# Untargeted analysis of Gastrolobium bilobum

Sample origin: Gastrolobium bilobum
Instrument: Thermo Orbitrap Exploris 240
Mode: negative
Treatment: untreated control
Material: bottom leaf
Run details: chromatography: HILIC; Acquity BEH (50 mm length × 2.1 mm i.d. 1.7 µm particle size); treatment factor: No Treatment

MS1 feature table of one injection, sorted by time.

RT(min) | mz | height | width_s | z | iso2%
0.73 | 379.1976 | 4.8e4 | 3 | - | -
0.74 | 191.9321 | 5.7e4 | 3 | - | -
0.74 | 161.0819 | 4.8e5 | 5 | 1 | -
0.74 | 314.0130 | 1.1e5 | 13 | - | -
0.74 | 391.0803 | 7.2e4 | 3 | - | -
0.74 | 452.2143 | 6.5e4 | 2 | - | -
0.74 | 355.1036 | 3.0e5 | 4 | - | -
0.74 | 181.0718 | 8.4e4 | 2 | - | -
0.74 | 389.1349 | 4.8e4 | 4 | - | -
0.74 | 93.0079 | 3.4e5 | 1 | - | -
0.74 | 297.1532 | 6.7e4 | 2 | - | -
0.75 | 406.1353 | 6.0e4 | 3 | - | -
0.75 | 227.0587 | 5.9e4 | 5 | - | -
0.75 | 356.1070 | 5.5e4 | 4 | - | -
0.75 | 336.8589 | 5.5e4 | 2 | - | -
0.75 | 309.1192 | 5.2e4 | 4 | - | -
0.75 | 180.9731 | 7.8e4 | 3 | - | -
0.75 | 177.0227 | 6.4e4 | 4 | - | -
0.76 | 134.0472 | 5.3e5 | 1 | - | -
0.76 | 120.0316 | 1.7e5 | 10 | - | -
0.76 | 66.0098 | 6.3e4 | 2 | - | -
0.76 | 253.0678 | 5.9e4 | 5 | - | -
0.76 | 91.0245 | 5.2e4 | 1 | - | -
0.76 | 116.9285 | 1.8e5 | 14 | - | -
0.76 | 236.0412 | 6.2e4 | 2 | - | -
0.76 | 101.9415 | 5.4e4 | 8 | - | -
0.76 | 163.9288 | 4.8e4 | 9 | - | -
0.76 | 336.0856 | 1.4e5 | 3 | - | -
0.76 | 347.1179 | 5.7e4 | 3 | - | -
0.77 | 160.8420 | 1.8e5 | 14 | - | -
0.77 | 275.0708 | 5.4e4 | 2 | - | -
0.77 | 189.8580 | 3.8e5 | 13 | - | -
0.77 | 173.0455 | 2.1e5 | 3 | - | -
0.77 | 363.1047 | 1.8e5 | 3 | - | -
0.77 | 172.0252 | 9.1e4 | 17 | - | -
0.77 | 197.9632 | 1.4e5 | 7 | - | -
0.77 | 301.1124 | 1.1e5 | 3 | - | -
0.77 | 163.9858 | 5.7e4 | 6 | - | -
0.77 | 187.8610 | 5.3e5 | 14 | - | -
0.78 | 346.1144 | 3.6e5 | 3 | - | -
0.78 | 258.9159 | 1.7e5 | 11 | - | -
0.78 | 363.1199 | 7.9e4 | 6 | - | -
0.78 | 326.9034 | 6.7e4 | 8 | - | -
0.78 | 414.1020 | 5.9e4 | 3 | - | -
0.78 | 377.1087 | 5.5e4 | 2 | - | -
0.78 | 147.0663 | 5.2e4 | 6 | - | -
0.78 | 426.1156 | 1.1e5 | 5 | - | -
0.78 | 191.8551 | 7.5e4 | 4 | - | -
0.78 | 131.0350 | 3.1e5 | 2 | - | -
0.78 | 233.9429 | 1.3e5 | 8 | - | -
0.78 | 235.0208 | 6.9e4 | 15 | - | -
0.78 | 213.8798 | 6.7e4 | 17 | - | -
0.79 | 128.9596 | 1.8e5 | 27 | - | -
0.79 | 227.0546 | 6.0e4 | 2 | - | -
0.79 | 119.9470 | 5.9e4 | 9 | - | -
0.79 | 313.0352 | 5.1e4 | 3 | - | -
0.79 | 214.8800 | 2.9e5 | 14 | - | -
0.79 | 340.0886 | 6.4e4 | 6 | - | -
0.79 | 263.0385 | 1.7e5 | 3 | - | -
0.79 | 299.0406 | 8.6e4 | 8 | - | -
0.79 | 404.1199 | 6.0e4 | 4 | - | -
0.79 | 243.8994 | 5.4e4 | 8 | - | -
0.79 | 285.9086 | 4.8e4 | 11 | - | -
0.80 | 101.0244 | 1.7e5 | 3 | - | -
0.80 | 387.1299 | 6.3e4 | 4 | - | -
0.80 | 212.0412 | 1.3e5 | 3 | - | -
0.80 | 357.0982 | 9.9e4 | 4 | - | -
0.80 | 197.8898 | 9.2e4 | 9 | - | -
0.80 | 255.8222 | 8.2e4 | 6 | - | -
0.80 | 257.8192 | 7.2e4 | 7 | - | -
0.80 | 358.1008 | 4.9e4 | 4 | - | -
0.80 | 146.9231 | 4.9e4 | 3 | - | -
0.80 | 337.0695 | 1.7e5 | 4 | - | -
0.80 | 198.0400 | 1.2e5 | 6 | - | -
0.80 | 195.0510 | 9.3e4 | 3 | - | -
0.80 | 187.0194 | 7.1e4 | 2 | - | -
0.80 | 310.1158 | 6.8e4 | 4 | - | -
0.80 | 327.0872 | 6.2e4 | 7 | - | -
0.80 | 339.0667 | 6.2e4 | 4 | - | -
0.80 | 512.2039 | 1.0e5 | 7 | - | -
0.80 | 119.0350 | 8.6e4 | 3 | - | -
0.80 | 167.8367 | 5.1e4 | 6 | - | -
0.81 | 185.0222 | 1.7e5 | 3 | - | -
0.81 | 169.8341 | 5.6e4 | 6 | - | -
0.81 | 149.0455 | 2.3e5 | 2 | - | -
0.81 | 88.0040 | 6.3e4 | 5 | - | -
0.81 | 234.9727 | 5.8e4 | 3 | - | -
0.81 | 241.8990 | 8.8e4 | 8 | - | -
0.81 | 348.0338 | 7.0e4 | 7 | - | -
0.81 | 323.0987 | 5.0e4 | 1 | - | -
0.82 | 363.0808 | 5.4e4 | 4 | - | -
0.82 | 279.9779 | 5.2e4 | 6 | - | -
0.82 | 136.8917 | 5.1e4 | 5 | - | -
0.82 | 348.1021 | 1.1e5 | 3 | - | -
0.83 | 231.9456 | 1.8e5 | 8 | - | -
0.83 | 498.0242 | 9.9e4 | 8 | - | -
0.83 | 192.9287 | 9.4e4 | 11 | - | -
0.83 | 365.0920 | 8.3e4 | 4 | - | -
0.83 | 415.0860 | 7.3e4 | 4 | - | -
0.83 | 349.8672 | 5.9e4 | 12 | - | -
0.83 | 335.8910 | 5.1e4 | 2 | - | -
0.83 | 189.9316 | 9.2e4 | 6 | - | -
0.84 | 297.0577 | 1.1e5 | 6 | - | -
0.84 | 260.0888 | 6.7e4 | 4 | - | -
0.85 | 93.0079 | 3.8e5 | 2 | - | -
0.85 | 316.9093 | 5.0e4 | 12 | - | -
0.85 | 198.0463 | 2.5e5 | 7 | - | -
0.85 | 388.0886 | 6.8e4 | 4 | - | -
0.85 | 280.0465 | 6.1e4 | 3 | - | -
0.85 | 172.0209 | 2.3e5 | 6 | - | -
0.85 | 345.1192 | 1.2e5 | 4 | - | -
0.85 | 113.9890 | 9.3e4 | 20 | - | -
0.86 | 249.0368 | 5.2e4 | 7 | - | -
0.86 | 262.9753 | 1.2e5 | 8 | - | -
0.86 | 362.1094 | 5.8e4 | 5 | - | -
0.86 | 233.9725 | 4.6e5 | 7 | - | -
0.86 | 180.0527 | 2.2e5 | 7 | - | -
0.86 | 135.0445 | 1.4e5 | 6 | - | -
0.86 | 320.9807 | 6.5e4 | 3 | - | -
0.86 | 143.0350 | 7.4e4 | 3 | - | -
0.87 | 249.0436 | 2.4e5 | 7 | - | -
0.87 | 227.0536 | 5.0e4 | 1 | - | -
0.87 | 231.0791 | 6.0e4 | 3 | - | -
0.87 | 236.9528 | 4.9e4 | 5 | - | -
0.88 | 116.9285 | 1.8e5 | 6 | - | -
0.88 | 496.2402 | 6.5e4 | 4 | - | -
0.88 | 479.2502 | 4.7e4 | 6 | - | -
0.88 | 235.0584 | 1.1e5 | 3 | - | -
0.88 | 324.0950 | 7.6e4 | 1 | - | -
0.88 | 445.1715 | 5.0e4 | 3 | - | -
0.88 | 288.9654 | 1.7e5 | 3 | - | -
0.89 | 289.9921 | 5.3e4 | 3 | - | -
0.89 | 274.0181 | 1.5e5 | 3 | - | -
0.89 | 390.8704 | 7.2e4 | 22 | - | -
0.89 | 246.9992 | 4.7e4 | 2 | - | -
0.89 | 257.0281 | 1.4e5 | 3 | - | -
0.89 | 134.8946 | 1.2e5 | 10 | - | -
0.89 | 72.9931 | 9.2e4 | 4 | - | -
0.89 | 381.0676 | 3.9e5 | 3 | 1 | -
0.89 | 462.1619 | 9.5e4 | 4 | - | -
0.90 | 93.0083 | 3.1e5 | 1 | - | -
0.90 | 100.0040 | 2.1e5 | 5 | - | -
0.90 | 333.1193 | 5.3e4 | 4 | - | -
0.90 | 325.0928 | 5.2e4 | 4 | - | -
0.90 | 316.7391 | 4.8e4 | 5 | - | -
0.90 | 377.1089 | 4.7e4 | 4 | - | -
0.90 | 117.0193 | 5.2e4 | 1 | - | -
0.91 | 240.0361 | 3.8e5 | 3 | 1 | -
0.91 | 318.9396 | 5.8e4 | 6 | - | -
0.91 | 223.0459 | 1.9e5 | 3 | - | -
0.91 | 89.0244 | 3.1e5 | 19 | - | -
0.91 | 213.0171 | 2.2e5 | 3 | - | -
0.91 | 291.0335 | 1.7e5 | 3 | - | -
0.91 | 227.0548 | 6.8e4 | 1 | - | -
0.91 | 99.0087 | 4.7e5 | 5 | - | -
0.91 | 177.0404 | 3.0e5 | 3 | - | -
0.91 | 185.0222 | 7.5e4 | 2 | - | -
0.91 | 263.0398 | 6.3e4 | 5 | - | -
0.91 | 195.0510 | 1.0e5 | 2 | - | -
0.91 | 339.0668 | 6.3e4 | 2 | - | -
0.92 | 157.0507 | 1.1e5 | 4 | - | -
0.92 | 80.0016 | 4.8e4 | 3 | - | -
0.92 | 150.0560 | 1.9e5 | 4 | - | -
0.92 | 215.0142 | 8.0e4 | 3 | - | -
0.92 | 348.1021 | 1.4e5 | 4 | - | -
0.92 | 212.0412 | 5.1e4 | 3 | - | -
0.92 | 149.0455 | 1.3e5 | 3 | - | -
0.92 | 194.0459 | 1.2e5 | 4 | - | -
0.92 | 230.0128 | 9.9e4 | 3 | - | -
0.92 | 365.0917 | 8.5e4 | 2 | - | -
0.92 | 501.1955 | 6.5e4 | 4 | - | -
0.93 | 415.0857 | 9.3e4 | 2 | - | -
0.93 | 337.0687 | 1.7e5 | 3 | - | -
0.93 | 452.2145 | 1.6e5 | 3 | 1 | -
0.93 | 434.2112 | 1.2e5 | 3 | - | -
0.93 | 216.8769 | 1.2e5 | 14 | - | -
0.93 | 126.9051 | 8.0e4 | 5 | - | -
0.93 | 364.0887 | 5.7e5 | 3 | - | -
0.93 | 450.1980 | 5.0e5 | 3 | 1 | -
0.93 | 466.1932 | 6.9e4 | 3 | - | -
0.94 | 349.0777 | 9.0e4 | 4 | - | -
0.94 | 275.0708 | 5.2e4 | 3 | - | -
0.94 | 423.1793 | 1.4e5 | 3 | - | -
0.94 | 433.2079 | 4.9e5 | 3 | - | -
0.94 | 436.2269 | 7.8e4 | 3 | - | -
0.95 | 173.0819 | 6.5e4 | 2 | - | -
0.95 | 449.2029 | 1.0e5 | 4 | - | -
0.95 | 68.0142 | 5.1e4 | 8 | - | -
0.95 | 353.1091 | 1.0e5 | 4 | - | -
0.96 | 336.9991 | 8.5e4 | 4 | - | -
0.96 | 253.0314 | 1.0e5 | 4 | - | -
0.96 | 273.9423 | 8.4e4 | 1 | - | -
0.96 | 304.0285 | 8.0e4 | 3 | - | -
0.96 | 191.0562 | 7.1e4 | 3 | - | -
0.96 | 146.0347 | 5.7e4 | 7 | - | -
0.96 | 100.0040 | 1.1e5 | 3 | - | -
0.96 | 281.0991 | 9.9e4 | 3 | - | -
0.97 | 235.9985 | 6.3e4 | 1 | - | -
0.97 | 204.0855 | 7.3e4 | 3 | - | -
0.97 | 335.9426 | 6.7e4 | 1 | - | -
0.97 | 281.0514 | 1.3e5 | 7 | - | -
0.97 | 280.0311 | 1.1e5 | 5 | - | -
0.97 | 63.5042 | 6.2e4 | 1 | - | -
0.97 | 226.0125 | 6.2e4 | 3 | - | -
0.97 | 507.1143 | 5.7e4 | 3 | - | -
0.97 | 292.0310 | 2.8e5 | 6 | - | -
0.97 | 307.9348 | 1.5e5 | 4 | - | -
0.97 | 257.9869 | 1.2e5 | 4 | - | -
0.97 | 280.9156 | 1.1e5 | 2 | - | -
0.97 | 98.9391 | 6.6e4 | 2 | - | -
0.97 | 219.1068 | 6.1e4 | 2 | - | -
0.97 | 191.0140 | 5.7e4 | 1 | - | -
0.97 | 318.0287 | 5.6e4 | 1 | - | -
0.97 | 286.0907 | 5.3e4 | 2 | - | -
0.98 | 63.5041 | 7.2e4 | 1 | - | -
0.98 | 230.9677 | 5.9e4 | 2 | - | -
0.98 | 345.9636 | 5.7e4 | 3 | - | -
0.98 | 303.0811 | 8.3e4 | 1 | - | -
0.98 | 231.9389 | 7.5e4 | 2 | - | -
0.98 | 160.0616 | 5.2e4 | 2 | - | -
0.98 | 352.0886 | 1.0e5 | 2 | - | -
0.99 | 371.0044 | 8.5e4 | 1 | - | -
0.99 | 262.9052 | 6.6e4 | 2 | - | -
0.99 | 242.0002 | 8.9e4 | 1 | - | -
0.99 | 176.0646 | 6.3e4 | 2 | - | -
0.99 | 56.7494 | 7.3e4 | 2 | - | -
0.99 | 227.9926 | 6.9e4 | 1 | - | -
1.00 | 392.1199 | 4.4e5 | 3 | 1 | -
1.00 | 447.0934 | 1.6e5 | 6 | - | -
1.00 | 68.0016 | 1.5e5 | 3 | - | -
1.00 | 238.0093 | 1.5e5 | 3 | - | -
1.00 | 387.0758 | 9.2e4 | 1 | - | -
1.00 | 227.0589 | 2.5e5 | 2 | - | -
1.00 | 253.9929 | 1.4e5 | 4 | - | -
1.00 | 209.9892 | 1.0e5 | 3 | - | -
1.01 | 236.0412 | 2.2e5 | 6 | - | -
1.01 | 156.9755 | 1.2e5 | 3 | - | -
1.01 | 61.9892 | 9.8e4 | 3 | - | -
1.02 | 309.0463 | 4.2e5 | 5 | - | -
1.02 | 182.9701 | 3.5e5 | 6 | - | -
1.02 | 270.9608 | 1.8e5 | 2 | - | -
1.02 | 423.1065 | 1.7e5 | 3 | - | -
1.02 | 227.0153 | 1.5e5 | 1 | - | -
1.02 | 365.0603 | 1.4e5 | 1 | - | -
1.02 | 382.0627 | 1.3e5 | 1 | - | -
1.02 | 369.0074 | 1.3e5 | 1 | - | -
1.02 | 231.9242 | 1.2e5 | 4 | - | -
1.02 | 366.0760 | 1.2e5 | 6 | - | -
1.02 | 331.9478 | 5.3e5 | 7 | - | -
1.02 | 59.0133 | 1.4e5 | 4 | - | -
1.03 | 78.9190 | 4.8e5 | 3 | - | -
1.03 | 435.9582 | 2.8e5 | 4 | - | -
1.03 | 255.9365 | 1.7e5 | 4 | - | -
1.03 | 78.9178 | 2.1e5 | 5 | - | -
1.03 | 116.9285 | 2.3e5 | 7 | - | -
1.03 | 117.0194 | 2.1e5 | 7 | - | -
1.03 | 426.9514 | 1.2e5 | 2 | - | -
1.03 | 80.9156 | 1.9e5 | 5 | - | -
1.03 | 183.9865 | 1.0e5 | 1 | - | -
1.03 | 190.0357 | 3.1e5 | 5 | - | -
1.03 | 308.9555 | 2.2e5 | 5 | - | -
1.03 | 401.9480 | 1.6e5 | 6 | - | -
1.04 | 192.0231 | 4.3e5 | 6 | - | -
1.04 | 174.0169 | 2.9e5 | 5 | - | -
1.04 | 102.0196 | 1.0e5 | 3 | - | -
1.04 | 166.9962 | 5.0e5 | 7 | - | -
1.04 | 175.0134 | 4.6e5 | 5 | - | -
1.04 | 130.0227 | 4.0e5 | 5 | - | -
1.04 | 83.0138 | 3.9e5 | 7 | - | -
1.04 | 259.0070 | 3.6e5 | 5 | - | -
1.04 | 356.0129 | 3.4e5 | 5 | - | -
1.04 | 425.0031 | 2.6e5 | 3 | - | -
1.04 | 63.5043 | 1.3e5 | 4 | - | -
1.04 | 133.0143 | 1.1e5 | 1 | - | -
1.04 | 61.9892 | 8.9e4 | 4 | - | -
1.04 | 415.0131 | 3.4e5 | 2 | - | -
1.04 | 73.0295 | 3.1e5 | 5 | - | -
1.04 | 288.9567 | 2.8e5 | 4 | - | -
1.04 | 430.9868 | 2.3e5 | 3 | - | -
1.04 | 503.1961 | 2.0e5 | 3 | - | -
1.04 | 256.9706 | 3.8e5 | 6 | - | -
1.04 | 308.9842 | 2.5e5 | 5 | - | -
1.04 | 197.0068 | 2.4e5 | 3 | - | -
1.04 | 144.0020 | 2.2e5 | 7 | - | -
1.04 | 189.0040 | 1.9e5 | 4 | - | -
1.04 | 369.0078 | 1.4e5 | 1 | - | -
1.05 | 221.0189 | 2.1e5 | 4 | - | -
1.05 | 324.9582 | 1.5e5 | 5 | - | -
1.05 | 68.2366 | 8.7e4 | 1 | - | -
1.05 | 101.0244 | 3.3e5 | 6 | - | -
1.05 | 120.0316 | 2.7e5 | 2 | - | -
1.05 | 250.0027 | 2.6e5 | 9 | - | -
1.05 | 418.9554 | 2.3e5 | 5 | - | -
1.05 | 115.0037 | 2.0e5 | 8 | - | -
1.05 | 61.9876 | 3.6e5 | 7 | - | -
1.05 | 230.9979 | 2.9e5 | 6 | - | -
1.05 | 670.1345 | 2.2e5 | 3 | - | -
1.05 | 226.7610 | 1.7e5 | 4 | - | -
1.05 | 257.0232 | 1.7e5 | 4 | - | -
1.05 | 202.0727 | 1.2e5 | 3 | - | -
1.06 | 410.0213 | 2.8e5 | 2 | - | -
1.06 | 290.9545 | 2.2e5 | 4 | - | -
1.06 | 245.0070 | 1.9e5 | 4 | - | -
1.06 | 311.1689 | 1.7e5 | 3 | - | -
1.06 | 381.0311 | 1.4e5 | 6 | - | -
1.06 | 220.7667 | 4.1e5 | 2 | - | -
1.06 | 93.0079 | 5.4e5 | 18 | - | -
1.06 | 90.9998 | 3.1e5 | 2 | - | -
1.06 | 239.0296 | 3.1e5 | 2 | - | -
1.06 | 325.1847 | 1.3e5 | 1 | - | -
1.06 | 517.2110 | 1.4e5 | 2 | - | -
1.07 | 337.0777 | 5.5e5 | 4 | - | -
1.07 | 669.1305 | 4.8e5 | 3 | - | -
1.07 | 357.0048 | 2.5e5 | 5 | - | -
1.07 | 367.0884 | 1.9e5 | 6 | - | -
1.07 | 275.0408 | 1.4e5 | 2 | - | -
1.07 | 145.0508 | 1.4e5 | 3 | - | -
1.07 | 291.9469 | 1.2e5 | 1 | - | -
1.07 | 56.7495 | 9.8e4 | 1 | - | -
1.07 | 176.8173 | 3.9e5 | 2 | - | -
1.07 | 272.0260 | 2.8e5 | 4 | - | -
1.07 | 180.8129 | 3.4e5 | 3 | - | -
1.07 | 307.0172 | 3.1e5 | 7 | - | -
1.07 | 86.0328 | 7.9e4 | 2 | - | -
1.07 | 147.0299 | 4.1e5 | 4 | - | -
1.07 | 554.9966 | 2.7e5 | 6 | - | -
1.07 | 63.5043 | 1.1e5 | 1 | - | -
1.08 | 369.0072 | 1.3e5 | 1 | - | -
1.08 | 397.0451 | 1.1e5 | 2 | - | -
1.08 | 238.0092 | 1.9e5 | 2 | - | -
1.08 | 324.9580 | 1.1e5 | 1 | - | -
1.08 | 159.0299 | 9.4e4 | 2 | - | -
1.08 | 349.0302 | 5.7e5 | 7 | - | -
1.08 | 150.0561 | 2.3e5 | 4 | - | -
1.08 | 223.0459 | 5.7e5 | 3 | - | -
1.08 | 177.0405 | 2.7e5 | 4 | - | -
1.08 | 280.0310 | 1.9e5 | 7 | - | -
1.08 | 375.0158 | 1.2e5 | 2 | - | -
1.08 | 176.0282 | 1.1e5 | 2 | - | -
1.08 | 321.0464 | 8.9e4 | 4 | - | -
1.09 | 368.0621 | 1.6e5 | 1 | - | -
1.09 | 291.0349 | 9.5e4 | 2 | - | -
1.09 | 193.0239 | 7.1e4 | 1 | - | -
1.09 | 288.0055 | 1.5e5 | 2 | - | -
1.09 | 383.0637 | 1.2e5 | 2 | - | -
1.09 | 368.0440 | 1.2e5 | 1 | - | -
1.09 | 405.0060 | 1.9e5 | 8 | - | -
1.09 | 365.0602 | 1.0e5 | 1 | - | -
1.09 | 351.0570 | 9.5e4 | 3 | - | -
1.09 | 336.9991 | 2.9e5 | 2 | - | -
1.10 | 382.0627 | 1.9e5 | 3 | - | -
1.10 | 322.1144 | 8.9e4 | 2 | - | -
1.10 | 304.0286 | 8.7e4 | 7 | - | -
1.10 | 371.0042 | 9.4e4 | 3 | - | -
1.10 | 353.1090 | 9.2e4 | 4 | - | -
1.10 | 339.1048 | 1.4e5 | 2 | - | -
1.10 | 276.0362 | 6.2e4 | 2 | - | -
1.10 | 350.0336 | 4.9e4 | 1 | - | -
1.10 | 364.0522 | 3.0e5 | 3 | - | -
1.10 | 195.1067 | 2.3e5 | 2 | - | -
1.10 | 93.0206 | 1.8e5 | 2 | - | -
1.10 | 68.0016 | 1.5e5 | 1 | - | -
1.10 | 204.0855 | 8.3e4 | 1 | - | -
1.11 | 386.0569 | 5.6e4 | 1 | - | -
1.11 | 281.0514 | 3.1e5 | 2 | - | -
1.11 | 434.0941 | 2.0e5 | 3 | - | -
1.11 | 240.0360 | 1.1e5 | 4 | - | -
1.12 | 433.2080 | 3.7e5 | 2 | - | -
1.12 | 296.9814 | 1.4e5 | 3 | - | -
1.12 | 228.0837 | 8.5e4 | 2 | - | -
1.12 | 337.0188 | 1.3e5 | 4 | - | -
1.12 | 226.0124 | 7.6e4 | 7 | - | -
1.12 | 147.0664 | 5.3e4 | 2 | - | -
1.12 | 88.0040 | 9.0e4 | 2 | - | -
1.12 | 367.0881 | 8.5e4 | 2 | - | -
1.12 | 369.0861 | 7.7e4 | 3 | - | -
1.12 | 305.0351 | 7.0e4 | 1 | - | -
1.12 | 551.2710 | 2.3e5 | 3 | 1 | -
1.12 | 227.0111 | 1.1e5 | 2 | - | -
1.12 | 237.0327 | 7.4e4 | 2 | - | -
1.12 | 451.2016 | 6.1e4 | 1 | - | -
1.13 | 242.0670 | 1.8e5 | 5 | - | -
1.13 | 434.2113 | 7.9e4 | 3 | - | -
1.13 | 231.9241 | 6.7e4 | 5 | - | -
1.13 | 57.9757 | 5.7e4 | 4 | - | -
1.13 | 288.9493 | 5.4e4 | 2 | - | -
1.13 | 308.9557 | 5.8e4 | 2 | - | -
1.13 | 183.9869 | 5.6e4 | 2 | - | -
1.13 | 450.1977 | 2.4e5 | 2 | - | -
1.13 | 226.9816 | 9.0e4 | 2 | - | -
1.13 | 423.1791 | 8.5e4 | 2 | - | -
1.13 | 347.0117 | 6.4e4 | 1 | - | -
1.13 | 243.0692 | 5.7e4 | 2 | - | -
1.13 | 568.2613 | 1.4e5 | 2 | - | -
1.13 | 287.1501 | 8.1e4 | 3 | - | -
1.13 | 311.1348 | 5.8e4 | 3 | - | -
1.14 | 176.8173 | 6.4e4 | 5 | - | -
1.14 | 291.9476 | 6.1e4 | 5 | - | -
1.14 | 307.9348 | 1.4e5 | 4 | - | -
1.14 | 178.8152 | 9.9e4 | 3 | - | -
